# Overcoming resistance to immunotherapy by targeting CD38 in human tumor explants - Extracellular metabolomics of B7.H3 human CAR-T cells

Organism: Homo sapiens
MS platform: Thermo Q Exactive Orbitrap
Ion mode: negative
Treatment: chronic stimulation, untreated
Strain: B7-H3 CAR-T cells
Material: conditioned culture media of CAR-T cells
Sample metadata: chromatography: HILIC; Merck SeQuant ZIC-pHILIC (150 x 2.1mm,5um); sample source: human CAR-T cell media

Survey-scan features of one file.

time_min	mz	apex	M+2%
3.32	257.114	1.5e6	-
3.32	223.024	6.4e5	-
3.32	187.006	4.5e5	-
3.36	379.142	7.1e5	-
3.36	144.066	5.7e5	-
3.36	203.002	3.5e5	-
3.36	247.543	3.1e5	-
3.38	166.998	2.2e6	-
3.38	257.030	9.2e5	-
3.38	242.012	8.3e5	-
3.38	152.986	3.0e5	-
3.38	189.569	2.7e5	-
3.40	238.071	4.8e5	-
3.44	135.030	7.3e5	-
3.44	117.019	6.3e5	-
3.44	161.009	3.5e5	-
3.46	133.041	6.4e5	-
3.46	124.991	4.7e5	-
3.48	199.024	6.2e5	-
3.48	168.030	4.0e5	-
3.48	298.913	2.9e5	-
3.49	139.076	3.9e5	-
3.49	232.064	3.7e5	-
3.53	218.038	3.2e5	-
3.53	144.012	2.8e5	-
3.53	147.030	2.7e5	-
3.55	188.002	8.9e5	-
3.55	107.061	6.8e5	-
3.57	255.098	6.7e5	-
3.59	87.045	2.3e6	-
3.59	95.061	3.9e5	-
3.61	281.089	6.4e5	-
3.61	203.019	6.2e5	-
3.61	227.067	4.9e5	-
3.61	193.061	3.1e5	-
3.63	313.056	2.7e5	-
3.67	255.088	1.9e6	-
3.67	228.051	1.0e6	-
3.67	243.050	5.6e5	-
3.67	147.066	4.0e5	-
3.67	165.055	3.6e5	-
3.67	212.002	2.7e5	-
3.71	111.056	4.5e5	-
3.71	357.044	2.7e5	-
3.73	178.047	2.1e6	-
3.73	145.014	2.0e6	-
3.73	138.056	1.1e6	-
3.73	149.047	4.9e5	-
3.73	299.040	3.2e5	-
3.73	190.048	2.9e5	-
3.75	204.033	2.0e6	-
3.75	194.045	1.4e6	-
3.75	211.072	8.8e5	-
3.75	248.997	7.4e5	-
3.75	115.003	6.7e5	-
3.75	126.056	5.7e5	-
3.75	345.126	5.3e5	-
3.75	122.061	3.7e5	-
3.75	350.017	3.1e5	-
3.75	143.035	2.9e5	-
3.75	398.090	2.8e5	-
3.77	124.004	6.8e5	-
3.77	221.030	4.3e5	-
3.78	101.024	2.4e6	-
3.78	154.014	1.9e6	-
3.78	166.051	1.9e6	8
3.78	359.042	2.6e5	-
3.78	310.116	2.6e5	-
3.80	227.997	3.0e6	5
3.80	111.008	2.6e6	-
3.80	177.022	1.5e6	5
3.80	203.002	1.0e6	-
3.80	73.029	7.0e5	-
3.80	247.045	4.9e5	-
3.82	172.958	2.4e6	-
3.82	133.991	1.2e6	-
3.82	232.924	7.4e5	-
3.82	178.548	4.0e5	-
3.84	99.009	1.7e6	-
3.84	125.035	7.4e5	-
3.84	194.049	6.8e5	-
3.84	232.119	3.9e5	-
3.84	164.035	3.6e5	-
3.84	128.017	3.4e5	-
3.86	357.101	2.2e6	-
3.90	185.009	8.6e5	-
3.90	182.046	5.4e5	-
3.90	180.030	5.3e5	-
3.90	136.040	3.8e5	-
3.90	205.035	3.1e5	-
3.90	204.051	2.9e5	-
3.92	218.067	5.2e5	-
3.92	358.104	4.3e5	-
3.92	295.039	2.6e5	-
3.94	198.991	3.8e5	-
3.96	212.056	3.3e5	-
3.96	408.123	2.6e5	-
3.98	290.105	1.3e6	-
3.98	199.024	1.1e6	-
3.98	151.051	7.4e5	-
3.98	355.074	5.7e5	-
3.98	169.061	5.6e5	-
3.98	334.095	3.9e5	-
3.98	188.092	3.7e5	-
3.98	277.056	3.2e5	-
3.98	174.077	3.0e5	-
3.98	195.113	2.6e5	-
4.00	252.087	4.7e5	-
4.00	192.033	4.5e5	-
4.00	291.097	4.0e5	-
4.00	429.027	3.3e5	-
4.04	126.019	3.9e5	-
4.04	196.025	2.9e5	-
4.05	333.091	2.0e6	-
4.05	115.040	2.0e6	-
4.05	127.003	1.6e6	-
4.05	589.161	1.0e6	-
4.05	157.077	9.7e5	-
4.05	152.035	6.8e5	-
4.05	124.040	4.1e5	-
4.07	212.002	2.6e6	6
4.07	258.061	3.7e5	-
4.07	437.013	2.7e5	-
4.07	243.098	2.6e5	-
4.11	183.077	1.9e6	-
4.11	479.196	6.9e5	-
4.13	249.062	2.5e6	-
4.13	230.066	7.6e5	-
4.15	181.995	6.4e5	-
4.15	222.077	6.2e5	-
4.15	225.088	3.8e5	-
4.15	135.031	3.3e5	-
4.17	383.091	2.7e5	-
4.19	135.056	2.9e6	-
4.19	134.061	2.1e6	-
4.19	186.040	6.7e5	-
4.21	158.045	1.0e6	-
4.21	161.045	9.1e5	-
4.21	256.093	3.7e5	-
4.21	132.056	3.0e5	-
4.21	354.052	3.0e5	-
4.21	148.051	2.9e5	-
4.21	297.084	2.9e5	-
4.21	310.901	2.6e5	-
4.23	112.040	5.6e5	-
4.25	469.100	4.2e5	-
4.25	153.996	2.6e5	-
4.29	111.008	2.9e6	-
4.29	153.990	7.7e5	-
4.29	685.203	5.6e5	-
4.29	241.035	5.3e5	-
4.29	306.985	4.6e5	-
4.29	360.156	3.0e5	-
4.30	134.061	2.9e6	-
4.30	242.012	1.6e6	-
4.30	154.998	1.4e6	-
4.30	285.024	1.4e6	-
4.30	389.091	1.3e6	-
4.30	463.117	9.1e5	-
4.30	103.003	8.8e5	-
4.30	291.089	8.5e5	-
4.30	257.030	8.0e5	-
4.30	438.133	6.6e5	-
4.30	311.040	6.4e5	-
4.30	198.040	4.3e5	-
4.30	257.981	4.0e5	-
4.30	158.082	3.3e5	-
4.34	75.009	1.8e6	-
4.34	192.048	8.5e5	-
4.34	149.994	3.6e5	-
4.34	301.056	3.0e5	-
4.36	474.172	5.0e5	-
4.36	167.046	4.0e5	-
4.36	224.056	3.6e5	-
4.38	218.563	3.7e5	-
4.40	345.065	4.9e5	-
4.40	283.045	4.3e5	-
4.40	131.071	3.9e5	-
4.40	96.009	2.6e5	-
4.42	288.108	2.0e6	-
4.42	141.067	1.2e6	-
4.42	263.097	4.2e5	-
4.42	184.061	3.9e5	-
4.44	353.048	1.8e6	-
4.44	277.017	1.6e6	-
4.44	329.094	9.4e5	-
4.44	408.105	6.8e5	-
4.44	725.195	6.0e5	-
4.44	172.061	5.2e5	-
4.44	160.061	4.0e5	-
4.44	188.986	3.8e5	-
4.44	228.117	3.4e5	-
4.44	351.076	3.2e5	-
4.46	240.085	5.0e5	-
4.48	228.138	6.0e5	-
4.48	86.025	3.9e5	-
4.48	215.056	3.3e5	-
4.50	95.980	1.2e6	-
4.50	88.012	9.9e5	-
4.50	296.100	7.3e5	-
4.50	465.181	3.5e5	-
4.50	114.056	3.2e5	-
4.50	164.035	2.9e5	-
4.52	76.970	1.7e6	-
4.52	573.139	9.4e5	-
4.52	96.977	8.7e5	-
4.52	155.082	6.7e5	-
4.52	144.103	6.4e5	-
4.52	188.062	6.0e5	-
4.52	455.075	3.8e5	-
4.52	158.061	3.4e5	-
4.52	128.054	3.1e5	-
4.53	230.132	6.4e5	-
4.53	543.109	5.7e5	-
4.53	157.087	5.3e5	-
4.53	389.058	4.9e5	-
4.53	132.012	4.1e5	-
4.53	202.072	3.8e5	-
4.55	307.140	2.9e5	-
4.57	211.024	5.0e5	-
4.59	236.092	1.3e6	-
4.59	349.077	4.0e5	-
4.61	145.014	1.0e6	-
4.61	143.976	5.3e5	-
4.61	132.056	4.4e5	-
4.61	164.058	4.1e5	-
4.61	121.052	2.7e5	-
4.63	115.003	7.6e5	-
4.63	391.014	3.7e5	-
4.63	141.019	3.5e5	-
4.63	177.040	3.4e5	-
4.63	259.119	3.2e5	-
4.63	215.067	2.7e5	-
4.65	89.024	1.6e6	-
4.65	115.070	1.4e6	-
4.65	227.019	6.9e5	-
4.65	399.023	6.4e5	-
4.65	113.048	6.3e5	-
4.65	151.003	5.6e5	-
4.67	99.008	6.8e5	-
4.67	315.035	5.8e5	-
4.67	477.051	4.4e5	-
4.67	443.063	3.2e5	-
4.67	155.002	3.1e5	-
4.69	243.051	1.5e6	-
4.69	210.040	8.4e5	-
4.69	169.014	4.7e5	-
4.69	678.236	3.8e5	-
4.69	219.051	3.6e5	-
4.69	138.075	3.2e5	-
4.69	240.051	2.9e5	-
4.69	112.047	2.7e5	-
4.71	499.138	6.3e5	-
4.71	112.971	3.0e5	-
4.71	309.022	2.7e5	-
4.73	85.029	1.3e6	-
4.73	509.077	1.0e6	-
4.73	269.030	4.0e5	-
4.73	333.062	3.0e5	-
4.75	640.154	2.2e6	-
4.75	628.182	7.5e5	-
4.75	166.050	3.8e5	-
4.76	192.048	2.3e6	-
4.76	353.049	2.2e6	-
4.76	333.091	2.1e6	-
4.76	107.036	1.5e6	-
4.76	244.083	5.0e5	-
4.76	122.036	4.6e5	-
4.78	103.999	3.8e5	-
4.80	219.106	2.7e6	-
4.80	189.004	1.1e6	-
4.80	463.084	8.1e5	-
4.80	322.077	7.9e5	-
4.80	197.076	6.4e5	-
4.80	641.154	5.8e5	-
4.80	312.108	5.4e5	-
4.80	258.075	3.1e5	-
4.82	117.019	1.2e6	-
4.82	221.030	1.2e6	-
4.82	374.087	7.0e5	-
4.82	258.007	5.9e5	-
4.82	169.061	5.7e5	-
4.82	169.098	4.4e5	-
4.82	409.128	4.0e5	-
4.82	241.082	3.9e5	-
4.82	76.779	3.8e5	-
4.82	465.099	3.8e5	-
4.82	143.035	3.7e5	-
4.82	437.214	3.1e5	-
4.82	479.160	2.9e5	-
4.82	350.036	2.8e5	-
4.82	615.233	2.8e5	-
4.82	119.035	2.8e5	-
4.82	225.040	2.6e5	-
4.82	183.006	2.6e5	-
4.84	101.024	2.2e6	-
4.84	546.154	8.2e5	-
4.84	265.043	7.7e5	-
4.84	110.024	7.5e5	-
4.84	273.072	7.0e5	-
4.84	478.066	6.3e5	-
4.84	190.087	5.6e5	-
4.84	150.056	5.3e5	-
4.84	146.082	4.2e5	-
4.84	385.070	3.8e5	-
4.84	218.054	3.4e5	-
4.84	574.142	3.4e5	-
4.84	244.099	3.1e5	-
4.84	345.063	2.9e5	-
4.84	215.019	2.7e5	-
4.84	305.068	2.6e5	-
4.86	173.095	1.6e6	-
4.86	570.212	1.4e6	-
4.86	454.065	1.3e6	-
4.86	265.074	1.1e6	-
4.86	217.035	9.8e5	-
4.86	204.064	9.4e5	-
4.86	165.068	9.2e5	-
4.86	117.055	8.5e5	-
4.86	232.924	6.1e5	-
4.86	154.947	6.0e5	-
4.86	306.058	4.9e5	-
4.86	706.214	4.7e5	-
4.86	83.014	4.4e5	-
4.86	228.138	4.2e5	-
4.86	137.035	4.2e5	-
4.86	312.094	4.2e5	-
4.86	161.009	3.9e5	-
4.86	279.038	3.8e5	-
4.86	153.019	3.8e5	-
4.86	745.223	3.5e5	-
4.86	78.137	3.5e5	-
4.86	253.082	2.6e5	-
4.88	172.957	1.9e6	-
4.88	125.024	1.4e6	-
4.88	221.066	1.3e6	-
4.88	408.141	1.0e6	-
4.88	156.075	6.5e5	-
4.88	354.052	5.1e5	-
4.88	659.222	4.3e5	-
4.88	281.098	3.3e5	-
4.88	281.150	3.2e5	-
4.88	343.088	2.8e5	-
4.88	321.009	2.7e5	-
4.90	164.064	1.9e6	-
4.90	541.112	8.9e5	-
4.90	113.024	6.7e5	-
4.90	351.132	3.8e5	-
4.90	190.072	3.3e5	-
4.90	185.056	3.3e5	-
4.90	164.016	2.9e5	-
4.92	171.029	9.6e5	-
4.92	434.087	5.9e5	-
4.92	547.156	3.0e5	-
4.92	310.120	2.6e5	-
4.94	164.063	9.7e5	-
4.94	253.074	5.4e5	-
4.94	112.023	4.1e5	-
4.94	414.097	3.2e5	-
4.94	118.066	2.7e5	-
4.96	518.126	2.7e6	-
4.96	542.127	1.3e6	-
4.96	274.127	8.4e5	-
4.96	141.019	6.6e5	-
4.96	233.092	6.0e5	-
4.96	208.061	4.1e5	-
4.96	525.066	3.1e5	-
4.97	353.048	1.8e6	-
4.97	393.112	1.6e6	-
4.97	112.040	1.6e6	-
4.97	232.924	1.1e6	-
4.97	410.087	8.8e5	-
4.97	197.009	5.9e5	-
4.97	122.036	5.3e5	-
4.97	192.013	4.2e5	-
4.97	145.051	4.1e5	-
4.97	370.868	3.0e5	-
4.97	214.108	2.7e5	-
4.99	245.077	2.0e6	-
4.99	258.061	1.5e6	-
4.99	173.009	7.6e5	-
5.01	162.056	4.0e5	-
5.01	174.040	2.9e5	-
5.01	525.117	2.8e5	-
5.03	266.118	4.9e5	-
5.03	317.051	4.0e5	-
5.05	106.041	8.0e5	-
5.05	645.254	3.0e5	-
5.07	277.056	3.5e5	-
5.11	229.082	6.1e5	-
5.11	182.053	5.9e5	-
5.11	88.040	3.5e5	-
5.11	172.097	3.5e5	-
5.13	166.054	2.3e6	-
5.13	135.056	2.0e6	-
5.13	289.101	1.8e6	-
5.13	132.056	1.8e6	-
5.13	192.066	1.6e6	-
5.13	188.986	1.2e6	-
5.13	121.052	1.2e6	-
